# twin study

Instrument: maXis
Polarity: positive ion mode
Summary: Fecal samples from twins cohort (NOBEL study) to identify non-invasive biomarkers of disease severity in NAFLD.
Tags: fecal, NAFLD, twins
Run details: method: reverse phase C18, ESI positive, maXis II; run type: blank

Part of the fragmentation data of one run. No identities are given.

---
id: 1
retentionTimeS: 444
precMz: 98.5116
masses: [87.0038,96.0086,97.0082,81.9622]
heights: [1.000,0.832,0.309,0.057]

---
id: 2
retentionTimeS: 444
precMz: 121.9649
masses: [121.9652,97.9532,98.0193,79.0546,113.9611,107.0630,94.0694]
heights: [1.000,0.116,0.099,0.096,0.093,0.084,0.067]

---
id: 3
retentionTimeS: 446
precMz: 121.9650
masses: [121.9644,86.9990,82.9341,90.9488,117.9590,108.9544,98.9378]
heights: [1.000,0.117,0.093,0.090,0.069,0.063,0.054]

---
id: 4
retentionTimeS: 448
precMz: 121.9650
masses: [121.9664,107.0122,113.9719,117.9583,78.0362,90.9485,81.0686,116.9790,114.9779]
heights: [1.000,0.091,0.062,0.055,0.053,0.053,0.051,0.051,0.040]

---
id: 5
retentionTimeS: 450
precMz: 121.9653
masses: [121.9656,80.9389,117.9573,113.9562]
heights: [1.000,0.073,0.068,0.056]

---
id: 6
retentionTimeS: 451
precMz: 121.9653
masses: [121.9658,99.9481,93.0683,97.0258,90.9458,113.9614,116.9764,111.9626]
heights: [1.000,0.124,0.056,0.056,0.054,0.052,0.047,0.040]

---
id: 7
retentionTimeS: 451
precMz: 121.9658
masses: [121.9678,90.9476,94.0624,115.9414,97.0086,98.9411,93.9564]
heights: [1.000,0.131,0.131,0.066,0.052,0.041,0.038]

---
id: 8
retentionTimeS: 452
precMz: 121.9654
masses: [121.9649,113.9622,115.9440,111.9743,101.0170]
heights: [1.000,0.132,0.066,0.062,0.053]

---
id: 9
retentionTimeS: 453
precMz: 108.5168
masses: [87.0036,96.0107,95.0130,98.0120,76.9973,87.0342,88.0000,96.9995,86.0117,80.9417,87.0480]
heights: [1.000,0.996,0.184,0.153,0.142,0.123,0.115,0.115,0.103,0.073,0.069]

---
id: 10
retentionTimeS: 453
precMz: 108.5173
masses: [96.0095,87.0048,86.0072,78.9982,105.0152,95.0100,80.9475]
heights: [1.000,0.711,0.147,0.081,0.081,0.056,0.049]

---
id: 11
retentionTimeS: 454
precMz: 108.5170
masses: [96.0091,87.0044,86.0058,105.0131,98.0145,90.9467,95.0117,77.9988]
heights: [1.000,0.631,0.354,0.192,0.129,0.096,0.081,0.062]

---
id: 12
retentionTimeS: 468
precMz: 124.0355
masses: [124.0366,107.0580,113.9644]
heights: [1.000,0.195,0.141]

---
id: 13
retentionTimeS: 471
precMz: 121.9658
masses: [121.9644,118.5190,116.9931]
heights: [1.000,0.105,0.054]

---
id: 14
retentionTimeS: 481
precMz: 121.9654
masses: [121.9646,98.9482]
heights: [1.000,0.031]

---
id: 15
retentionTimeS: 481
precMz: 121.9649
masses: [121.9658,94.0627,105.0620]
heights: [1.000,0.073,0.055]

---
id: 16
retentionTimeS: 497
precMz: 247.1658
masses: [124.0870,107.9781,188.0029,190.0561,148.0888,186.0348,125.0862,171.0618,229.1778,107.9620,202.0969,200.0772,180.8829,211.1016]
heights: [1.000,0.090,0.090,0.090,0.086,0.086,0.079,0.079,0.079,0.076,0.061,0.054,0.050,0.050]

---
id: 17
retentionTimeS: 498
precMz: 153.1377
masses: [153.1358,125.0832,135.0883,126.0666]
heights: [1.000,0.121,0.090,0.078]

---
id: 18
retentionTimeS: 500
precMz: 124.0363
masses: [124.0374,113.0146,84.0498,106.0644]
heights: [1.000,0.111,0.091,0.067]

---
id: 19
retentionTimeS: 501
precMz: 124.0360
masses: [124.0362,83.0606,107.0633,100.9455,84.0615,108.0557]
heights: [1.000,0.266,0.076,0.062,0.053,0.046]

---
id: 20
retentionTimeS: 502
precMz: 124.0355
masses: [124.0361,83.0579,84.0640,84.0386,100.9488]
heights: [1.000,0.259,0.199,0.120,0.067]

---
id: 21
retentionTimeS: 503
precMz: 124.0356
masses: [124.0380,83.0583,80.0469,82.0525]
heights: [1.000,0.535,0.142,0.102]

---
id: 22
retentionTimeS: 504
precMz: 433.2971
masses: [433.2976,229.0019,197.0072,213.0074,281.1070,247.0071,183.9928,194.9956,231.0146,215.9791,198.9733,267.0867,214.9806,229.9796,198.9954,180.9793,196.9716,169.0853,151.0196,152.0281,230.9932,283.0923,431.4283,195.9959,183.1084,232.9948,189.0882,193.1642,284.0754,257.0696,351.1891,181.9968,131.9730,169.0304,170.0287,297.1070]
heights: [1.000,0.771,0.545,0.530,0.498,0.407,0.320,0.304,0.289,0.277,0.269,0.261,0.253,0.217,0.206,0.178,0.178,0.162,0.158,0.134,0.130,0.130,0.126,0.123,0.119,0.115,0.111,0.107,0.107,0.103,0.103,0.099,0.091,0.091,0.091,0.091]

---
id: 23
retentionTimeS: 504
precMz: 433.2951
masses: [433.2953,267.0851,228.9993,281.1049,283.0819,214.9852,247.0074,213.0025,197.0125,430.4464,431.4388,351.1843,231.0133,164.9865,297.0965,282.1050,352.1819,123.0416,214.0020,283.1306,301.0912,229.9996,233.0157,194.9968,138.0578,237.1173,215.0214,431.3485,233.9928,196.9760,164.0818,277.1034,327.1807,377.1993,377.2734,179.0042]
heights: [1.000,0.131,0.127,0.123,0.084,0.082,0.082,0.078,0.072,0.067,0.063,0.060,0.055,0.050,0.049,0.047,0.044,0.041,0.037,0.037,0.033,0.032,0.032,0.031,0.030,0.029,0.028,0.028,0.027,0.026,0.025,0.024,0.024,0.024,0.024,0.023]

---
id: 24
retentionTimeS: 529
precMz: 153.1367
masses: [153.1366,125.1069,124.0882,96.0827]
heights: [1.000,0.190,0.065,0.044]

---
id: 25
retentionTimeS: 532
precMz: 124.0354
masses: [124.0365,83.0602,110.9501,82.0655]
heights: [1.000,0.289,0.134,0.103]

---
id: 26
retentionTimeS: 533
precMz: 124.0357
masses: [124.0365,83.0618,107.0600,84.0421,100.9498,121.9663,110.9412]
heights: [1.000,0.171,0.129,0.101,0.047,0.045,0.032]

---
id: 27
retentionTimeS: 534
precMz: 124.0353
masses: [124.0355,83.0692,121.9671,80.0456]
heights: [1.000,0.132,0.069,0.048]

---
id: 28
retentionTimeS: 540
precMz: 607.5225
masses: [607.5232,98.0727,605.5489,605.3281,284.2623,519.1585,139.1097,377.1729,518.4923,407.1830,189.0911,561.5602,81.0665,321.1156,137.0589,210.0843,465.1949,605.2607,266.2665,420.3707,592.4332,191.0712,217.1013,604.6278,155.0959,198.0753,202.0800,205.1895,261.1478,367.1399,603.1020,605.4048,282.2782,285.1274,294.3261,311.1908]
heights: [1.000,0.021,0.018,0.016,0.015,0.014,0.013,0.013,0.013,0.012,0.012,0.012,0.011,0.011,0.011,0.011,0.011,0.011,0.010,0.010,0.010,0.010,0.010,0.010,0.009,0.009,0.009,0.009,0.009,0.009,0.009,0.009,0.009,0.009,0.009,0.009]

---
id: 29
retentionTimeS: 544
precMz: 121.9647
masses: [121.9650,98.9484,95.0580,94.0668]
heights: [1.000,0.034,0.033,0.031]

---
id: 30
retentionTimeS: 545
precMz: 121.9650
masses: [121.9645,95.0538,103.9527]
heights: [1.000,0.039,0.028]

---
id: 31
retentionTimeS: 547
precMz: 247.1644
masses: [124.0838,247.1628,207.1254,188.0567,126.0917,206.1447,117.9549,189.1199,190.1039,125.0931,148.0873]
heights: [1.000,0.277,0.223,0.127,0.092,0.089,0.079,0.079,0.079,0.075,0.058]

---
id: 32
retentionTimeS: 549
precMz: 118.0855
masses: [118.0848,90.0674]
heights: [1.000,0.115]

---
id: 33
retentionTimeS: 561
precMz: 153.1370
masses: [153.1365,136.0861,109.0388]
heights: [1.000,0.062,0.060]

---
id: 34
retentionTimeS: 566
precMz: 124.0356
masses: [124.0366,79.0552,94.0643,106.0304,107.0584]
heights: [1.000,0.093,0.070,0.064,0.058]

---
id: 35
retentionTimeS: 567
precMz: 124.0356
masses: [124.0347,83.0592,82.9394,84.0555]
heights: [1.000,0.115,0.059,0.047]

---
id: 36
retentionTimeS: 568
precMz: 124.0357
masses: [124.0346,83.0587,112.0381]
heights: [1.000,0.325,0.097]

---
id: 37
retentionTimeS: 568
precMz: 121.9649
masses: [121.9646,98.9488]
heights: [1.000,0.055]

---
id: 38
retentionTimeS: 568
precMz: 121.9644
masses: [121.9642,80.9355,108.9429]
heights: [1.000,0.042,0.021]

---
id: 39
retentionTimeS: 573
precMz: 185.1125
masses: [185.1144,162.9766,132.9742,163.9871,115.0557,133.9736,148.9608,97.0507]
heights: [1.000,0.111,0.102,0.102,0.072,0.069,0.066,0.042]

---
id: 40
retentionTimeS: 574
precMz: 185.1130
masses: [185.1109,144.9434,114.9530,171.1024,163.9915,116.9584,143.9535]
heights: [1.000,0.104,0.090,0.076,0.062,0.051,0.045]

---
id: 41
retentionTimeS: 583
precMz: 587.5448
masses: [587.5438,171.1422,145.0922,150.0832,255.1124,225.1202,367.1678,585.6072,198.2193,303.1013,409.7958,398.2138,335.1510,475.2571,551.2320,585.5685,126.0456,161.9121,518.3576,239.1182,585.2262,266.1063,427.2676,585.2689,193.0931,305.2101,419.2133,85.0769,313.1597,323.1555,335.1970,425.2324,455.2431,521.2353,266.2501,336.3687]
heights: [1.000,0.015,0.013,0.013,0.012,0.012,0.012,0.011,0.011,0.011,0.011,0.011,0.010,0.010,0.010,0.010,0.009,0.009,0.009,0.009,0.009,0.009,0.009,0.009,0.008,0.008,0.008,0.008,0.008,0.008,0.008,0.008,0.008,0.008,0.008,0.008]

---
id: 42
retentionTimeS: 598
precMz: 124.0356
masses: [124.0348,99.9541,97.0756,84.0825,107.0600,95.0677]
heights: [1.000,0.077,0.072,0.070,0.055,0.048]
